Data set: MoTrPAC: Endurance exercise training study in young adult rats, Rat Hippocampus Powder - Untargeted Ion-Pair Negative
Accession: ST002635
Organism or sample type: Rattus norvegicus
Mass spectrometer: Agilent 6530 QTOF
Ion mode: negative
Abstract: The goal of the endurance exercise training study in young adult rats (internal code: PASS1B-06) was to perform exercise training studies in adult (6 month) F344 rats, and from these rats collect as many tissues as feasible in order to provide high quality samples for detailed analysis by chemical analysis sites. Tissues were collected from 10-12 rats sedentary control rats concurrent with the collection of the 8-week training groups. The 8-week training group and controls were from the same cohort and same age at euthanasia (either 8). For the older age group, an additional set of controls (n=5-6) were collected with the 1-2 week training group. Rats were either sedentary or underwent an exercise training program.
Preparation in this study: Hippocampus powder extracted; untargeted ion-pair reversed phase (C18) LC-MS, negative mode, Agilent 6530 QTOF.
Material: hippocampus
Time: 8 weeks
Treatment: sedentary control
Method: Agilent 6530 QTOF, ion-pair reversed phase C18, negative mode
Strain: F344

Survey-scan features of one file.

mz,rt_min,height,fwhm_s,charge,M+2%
655.950,5.92,3.1e3,3,-,-
298.024,5.92,2.4e3,3,-,-
401.057,5.92,1.9e3,9,-,-
526.036,5.92,1.7e3,4,-,-
383.046,5.92,1.5e3,6,-,-
504.052,5.94,3.3e3,3,-,-
1017.970,5.94,2.6e3,8,1,-
624.010,5.94,2.3e3,5,1,-
602.030,5.94,1.8e3,4,1,-
343.020,5.94,1.6e3,3,-,-
346.843,5.94,1.5e3,5,-,-
897.980,5.94,1.5e3,9,-,-
759.724,5.94,1.4e3,4,1,-
828.746,5.94,1.3e3,7,-,-
989.276,5.94,1.2e3,7,-,-
527.035,5.94,1.2e3,5,-,-
680.044,5.96,5.6e3,6,1,-
541.789,5.96,4.0e3,5,-,-
888.632,5.96,3.2e3,5,-,-
820.966,5.96,2.8e3,5,-,-
444.821,5.96,2.7e3,4,-,-
414.859,5.96,2.7e3,5,-,-
512.836,5.96,2.6e3,4,-,-
294.928,5.96,1.8e3,4,-,-
790.656,5.96,1.8e3,4,-,-
778.024,5.96,1.6e3,5,-,-
635.770,5.96,1.3e3,6,-,-
684.831,5.97,3.8e3,4,-,-
443.813,5.97,3.5e3,5,-,-
510.859,5.97,2.9e3,7,-,-
737.744,5.97,2.1e3,4,-,-
608.836,5.97,2.0e3,6,-,-
196.951,5.97,1.6e3,6,-,-
490.882,5.97,1.2e3,4,-,-
722.779,5.97,1.1e3,8,-,-
412.882,5.99,5.7e3,10,-,-
618.162,6.01,3.8e3,5,-,-
716.139,6.01,3.3e3,4,-,-
216.929,6.01,1.3e3,12,-,-
688.072,6.01,1.3e3,4,-,-
